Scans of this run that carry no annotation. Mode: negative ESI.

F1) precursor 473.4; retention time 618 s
M/Z	Int.
457.4	14
473.3	12
473.4	100

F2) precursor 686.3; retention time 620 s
M/Z	Int.
100.9	15
126.9	34
312.3	28
496.3	14
641.6	100
642.6	22

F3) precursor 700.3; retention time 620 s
M/Z	Int.
126.9	5
312.3	53
313.3	5
313.3	6
436.3	8
476.3	5
496.3	11
516.3	7
641.6	100
642.6	22

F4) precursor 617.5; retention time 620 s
M/Z	Int.
283.3	14
284.3	9
285.3	15
363.2	74
364.2	12
531.4	59
532.4	23
601.5	100
602.5	20
617.5	27

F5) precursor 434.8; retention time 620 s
M/Z	Int.
339.3	100

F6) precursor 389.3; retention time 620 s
M/Z	Int.
329.3	100

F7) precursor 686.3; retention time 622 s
M/Z	Int.
126.9	43
134.9	33
312.3	36
476.3	14
540.3	20
641.6	100
642.6	17
642.6	18
684.5	31

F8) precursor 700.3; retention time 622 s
M/Z	Int.
245.0	5
312.3	65
313.3	19
405.0	4
436.3	9
496.3	7
583.5	5
617.6	4
641.6	100
642.6	30

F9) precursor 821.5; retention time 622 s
M/Z	Int.
113.0	8
126.9	20
645.0	17
694.4	7
819.4	16
819.5	9
821.5	100

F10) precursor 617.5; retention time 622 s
M/Z	Int.
283.3	28
284.3	21
363.2	100
364.2	26
531.4	86
532.4	25
601.4	75
602.5	33
603.5	16
617.5	54

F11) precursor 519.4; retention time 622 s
M/Z	Int.
126.9	5
253.2	5
457.4	7
473.4	100
474.4	38
475.4	5

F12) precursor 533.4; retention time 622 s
M/Z	Int.
126.9	2
219.1	2
387.3	3
457.4	1
473.3	1
473.4	100
474.4	30
475.4	5
475.4	5
533.3	4

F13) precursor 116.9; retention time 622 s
M/Z	Int.
100.9	20
116.9	100

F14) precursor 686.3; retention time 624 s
M/Z	Int.
126.9	67
281.3	18
282.3	35
312.3	18
367.4	12
641.6	100
642.6	38
684.5	50
686.5	16

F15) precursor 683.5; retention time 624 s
M/Z	Int.
126.9	53
281.2	58
282.3	6
458.3	5
533.4	7
683.5	6
683.5	100

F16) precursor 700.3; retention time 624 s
M/Z	Int.
126.9	5
312.3	65
313.3	14
456.3	9
476.3	7
477.3	5
496.3	7
516.3	9
641.6	100
642.6	33

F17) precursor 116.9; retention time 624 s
M/Z	Int.
100.9	40
116.9	100

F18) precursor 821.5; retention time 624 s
M/Z	Int.
126.9	52
225.0	14
819.5	23
821.5	100

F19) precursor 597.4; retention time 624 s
M/Z	Int.
116.9	12
124.9	24
126.9	11
519.3	10
532.4	14
533.4	100
534.4	47
535.4	11

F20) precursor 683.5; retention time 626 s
M/Z	Int.
113.0	8
126.9	99
281.2	48
282.2	9
312.3	10
366.3	9
533.3	17
681.4	9
683.5	100

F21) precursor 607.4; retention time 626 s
M/Z	Int.
369.3	100

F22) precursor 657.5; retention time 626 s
M/Z	Int.
242.0	5
255.2	37
281.3	40
282.2	6
297.3	6
437.3	6
655.4	13
655.5	6
657.4	10
657.5	100

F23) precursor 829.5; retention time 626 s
M/Z	Int.
249.2	75
250.2	6
253.1	5
301.2	100
302.2	25
485.3	9
537.3	14
538.3	4
769.5	5
785.7	5

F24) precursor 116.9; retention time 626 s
M/Z	Int.
100.9	40
116.9	100

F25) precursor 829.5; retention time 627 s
M/Z	Int.
249.2	65
250.2	9
253.1	5
301.2	100
302.2	20
485.3	7
537.3	10
538.3	4
769.5	4
785.7	2

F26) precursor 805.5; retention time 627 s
M/Z	Int.
126.9	100
185.0	12
255.2	14
803.4	11
805.5	58

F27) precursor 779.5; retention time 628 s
M/Z	Int.
126.9	20
249.2	68
250.2	26
251.2	100
485.3	10
486.3	8
487.3	14
488.3	9
618.5	11
720.5	9

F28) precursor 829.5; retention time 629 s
M/Z	Int.
249.2	68
250.2	11
253.1	5
301.2	100
302.2	18
485.3	5
537.3	10
538.3	4
769.5	4
785.7	3

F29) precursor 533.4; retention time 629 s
M/Z	Int.
219.1	3
387.3	1
457.4	1
473.4	100
474.4	34
475.4	8
533.4	6

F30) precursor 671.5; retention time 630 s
M/Z	Int.
116.9	17
151.0	5
269.2	21
270.3	6
281.2	27
282.2	6
282.3	6
339.3	11
613.3	5
671.5	100

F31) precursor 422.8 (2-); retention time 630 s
M/Z	Int.
342.3	32
365.2	66
365.3	100

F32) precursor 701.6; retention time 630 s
M/Z	Int.
312.3	16
313.3	6
456.3	3
496.3	7
516.3	3
641.6	100
642.6	50
643.6	14

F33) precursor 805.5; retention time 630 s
M/Z	Int.
126.9	100
161.1	15
255.2	19
315.2	34
329.3	16
473.4	20
805.5	28

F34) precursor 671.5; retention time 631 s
M/Z	Int.
116.9	13
126.9	3
269.2	14
281.2	20
282.3	4
282.3	4
339.3	9
340.3	3
534.4	3
671.5	100

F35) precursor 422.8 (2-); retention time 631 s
M/Z	Int.
342.3	42
343.3	48
365.2	100
365.3	59
422.8	48
503.4	42

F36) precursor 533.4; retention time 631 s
M/Z	Int.
126.9	2
219.1	2
457.4	1
473.4	100
474.4	2
474.4	31
475.4	7
533.4	8

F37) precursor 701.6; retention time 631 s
M/Z	Int.
227.2	2
312.3	7
313.3	4
476.3	4
496.3	3
641.5	5
641.6	100
642.6	41
643.6	20
701.5	3

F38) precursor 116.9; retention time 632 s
M/Z	Int.
100.9	14
116.9	100

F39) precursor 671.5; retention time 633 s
M/Z	Int.
116.9	6
126.9	4
269.3	13
281.2	26
282.2	4
285.3	4
339.3	16
340.3	9
533.4	5
671.5	100

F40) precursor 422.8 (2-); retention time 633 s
M/Z	Int.
276.0	36
365.2	100
365.3	70

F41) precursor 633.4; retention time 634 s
M/Z	Int.
585.5	70
633.5	100

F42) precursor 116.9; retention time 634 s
M/Z	Int.
100.9	55
116.9	100

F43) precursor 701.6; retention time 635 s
M/Z	Int.
266.0	5
312.3	7
476.3	3
496.3	3
641.5	3
641.6	100
642.6	49
643.6	22
701.5	4

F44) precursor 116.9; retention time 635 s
M/Z	Int.
100.9	26
116.9	100

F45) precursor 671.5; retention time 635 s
M/Z	Int.
114.9	5
116.9	14
228.2	5
269.2	21
281.2	34
295.3	5
339.3	11
554.3	5
611.3	9
671.5	100

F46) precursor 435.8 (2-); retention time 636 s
M/Z	Int.
339.3	100
342.3	67
433.4	36

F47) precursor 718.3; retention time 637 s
M/Z	Int.
312.3	100
313.3	23
535.9	8
670.6	10
671.1	7
716.6	14
718.6	17

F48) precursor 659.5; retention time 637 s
M/Z	Int.
126.9	8
167.9	7
255.2	7
269.2	35
284.3	8
564.5	7
635.3	7
657.5	16
659.5	100

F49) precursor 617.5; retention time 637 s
M/Z	Int.
363.2	100
364.2	22
531.4	72
532.4	28
533.4	16
571.5	11
601.5	86
602.4	47
603.4	18
617.5	34

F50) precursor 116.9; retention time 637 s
M/Z	Int.
100.9	30
116.9	100

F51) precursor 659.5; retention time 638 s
M/Z	Int.
126.9	9
255.2	6
269.2	50
270.3	10
281.2	5
284.3	4
470.9	4
611.3	4
657.5	9
659.5	100

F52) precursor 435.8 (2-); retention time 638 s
M/Z	Int.
124.9	23
339.3	100
529.4	35

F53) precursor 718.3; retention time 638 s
M/Z	Int.
247.2	6
312.3	100
313.3	28
359.0	6
671.6	9
716.6	11
718.6	7

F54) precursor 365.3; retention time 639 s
M/Z	Int.
219.1	15
289.2	29
305.2	100
306.2	12
349.1	9
365.3	60
365.3	17

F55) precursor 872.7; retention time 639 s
M/Z	Int.
116.9	23
126.9	100
435.2	25
872.7	95

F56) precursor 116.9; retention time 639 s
M/Z	Int.
100.9	34
116.9	100

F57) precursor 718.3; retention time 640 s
M/Z	Int.
282.3	4
293.0	4
311.3	4
312.3	100
313.3	19
670.6	5
681.6	4
716.6	16
718.6	6

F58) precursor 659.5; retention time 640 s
M/Z	Int.
126.9	10
255.2	6
269.2	66
270.3	13
389.2	7
432.2	4
657.5	6
659.5	100

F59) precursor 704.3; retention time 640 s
M/Z	Int.
312.3	10
641.6	17
642.6	100
643.6	49
644.6	16

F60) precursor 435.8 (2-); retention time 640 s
M/Z	Int.
339.3	95
339.3	87
437.4	100

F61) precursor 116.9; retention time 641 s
M/Z	Int.
100.9	39
116.9	100

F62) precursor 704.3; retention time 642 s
M/Z	Int.
116.9	6
126.9	4
641.6	24
642.6	100
643.6	47
644.6	9
704.5	5

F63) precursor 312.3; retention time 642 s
M/Z	Int.
221.1	76
236.1	76
264.3	95
266.8	100
312.3	75

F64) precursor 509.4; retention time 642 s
M/Z	Int.
364.2	88
509.3	100

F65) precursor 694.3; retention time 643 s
M/Z	Int.
126.9	100
218.8	78
329.3	42
677.4	63

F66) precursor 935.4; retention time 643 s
M/Z	Int.
126.9	100
559.3	4
807.5	16
808.5	11
808.5	4
809.5	9
933.6	4
935.4	15

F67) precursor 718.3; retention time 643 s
M/Z	Int.
126.9	3
282.3	2
312.3	100
313.3	21
514.3	2
575.5	2
578.3	2
670.5	2
680.6	3
718.5	2

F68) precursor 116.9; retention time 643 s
M/Z	Int.
100.9	28
100.9	6
116.9	100

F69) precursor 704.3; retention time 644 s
M/Z	Int.
126.9	5
179.1	4
312.3	11
534.3	3
641.6	13
642.6	100
643.6	39
644.6	17

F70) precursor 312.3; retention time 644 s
M/Z	Int.
264.3	48
312.3	100

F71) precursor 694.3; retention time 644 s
M/Z	Int.
126.9	100
218.8	49
265.3	43
531.4	45

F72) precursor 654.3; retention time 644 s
M/Z	Int.
113.0	15
119.0	54
163.0	100
312.3	27
313.3	11
359.0	3
534.3	3

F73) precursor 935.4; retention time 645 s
M/Z	Int.
126.9	100
415.1	7
807.5	11
807.5	24
808.5	9
933.4	6
935.4	11

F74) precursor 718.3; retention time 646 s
M/Z	Int.
243.2	1
312.3	100
313.3	13
314.3	1
514.4	1
578.3	2
598.3	2
718.6	2

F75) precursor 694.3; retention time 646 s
M/Z	Int.
126.9	100
218.8	35
379.0	21

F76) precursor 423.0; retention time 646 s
M/Z	Int.
107.0	93
365.2	86
365.3	100

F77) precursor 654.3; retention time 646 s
M/Z	Int.
113.0	18
119.0	45
126.9	10
163.0	100
312.3	42
313.3	6
532.4	4

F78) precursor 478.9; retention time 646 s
M/Z	Int.
192.1	90
210.1	100

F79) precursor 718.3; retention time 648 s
M/Z	Int.
128.1	2
312.3	100
312.6	1
313.3	20
578.3	2
623.4	1
680.6	1
716.6	1

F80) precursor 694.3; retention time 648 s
M/Z	Int.
126.9	100
218.8	54
694.5	56

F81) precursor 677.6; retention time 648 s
M/Z	Int.
340.3	14
363.2	15
602.5	13
675.5	17
677.4	20
677.4	100

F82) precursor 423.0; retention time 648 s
M/Z	Int.
348.3	100

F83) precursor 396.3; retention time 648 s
M/Z	Int.
336.3	100

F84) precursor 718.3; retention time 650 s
M/Z	Int.
312.3	100
313.3	20
314.3	3
488.2	1
508.4	1
578.3	2
579.3	1
598.3	2
680.6	1
718.6	1

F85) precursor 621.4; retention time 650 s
M/Z	Int.
119.0	92
283.3	74
319.2	50
364.2	49
603.5	100
604.5	61
605.4	51
619.5	95
621.4	58
621.5	53

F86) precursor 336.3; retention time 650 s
M/Z	Int.
336.3	100

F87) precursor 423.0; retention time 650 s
M/Z	Int.
365.2	100

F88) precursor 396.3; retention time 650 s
M/Z	Int.
336.3	100

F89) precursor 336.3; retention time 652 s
M/Z	Int.
336.3	100

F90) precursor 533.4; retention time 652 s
M/Z	Int.
219.1	2
457.3	1
473.4	100
474.4	38
475.4	9
533.4	5

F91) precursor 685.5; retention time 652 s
M/Z	Int.
126.9	16
281.2	15
283.3	11
298.3	6
312.3	6
382.2	5
534.4	6
641.6	19
685.5	100

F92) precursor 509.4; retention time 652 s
M/Z	Int.
260.2	35
363.2	100
365.2	56
433.3	64
434.3	43
509.2	35
509.3	63

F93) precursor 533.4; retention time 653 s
M/Z	Int.
126.9	1
219.1	2
387.3	1
457.4	1
473.4	100
474.4	32
475.4	5
533.4	7

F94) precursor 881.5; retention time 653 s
M/Z	Int.
126.9	3
235.1	2
253.1	2
283.2	2
301.2	100
302.2	20
303.2	2
537.3	8
538.3	3
821.5	3

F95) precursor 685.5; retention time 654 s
M/Z	Int.
126.9	42
253.2	9
281.2	25
283.3	27
295.3	11
536.3	8
641.6	31
642.6	15
685.5	11
685.5	100

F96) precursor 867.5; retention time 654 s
M/Z	Int.
126.9	33
301.2	100
302.2	18
303.2	3
315.2	2
475.7	2
537.3	13
538.3	2
821.5	3
867.5	8

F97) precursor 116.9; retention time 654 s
M/Z	Int.
100.9	41
116.9	100

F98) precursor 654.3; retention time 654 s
M/Z	Int.
145.0	11
163.0	5
171.0	7
189.0	20
190.0	5
312.3	100
313.3	22
314.3	3
484.3	39
485.3	6

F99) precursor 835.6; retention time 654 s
M/Z	Int.
252.2	4
255.2	66
256.2	14
301.2	100
302.2	24
303.2	6
491.3	4
537.3	12
775.5	8
776.5	7

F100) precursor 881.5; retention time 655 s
M/Z	Int.
126.9	2
253.1	3
301.2	100
302.2	18
303.2	1
537.3	10
538.3	3
821.5	2
822.5	1
881.5	1

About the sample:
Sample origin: Asparagopsis taxiformis
Acquired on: Bruker timsTOF
Sampling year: 2021
Time: Fall
Material: gametophyte thalli
Run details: temp: 27; month: 10; chromatography: Reversed phase; Phenomenex Kinetex C18 (50 x 2.1mm,1.7um)
Dataset: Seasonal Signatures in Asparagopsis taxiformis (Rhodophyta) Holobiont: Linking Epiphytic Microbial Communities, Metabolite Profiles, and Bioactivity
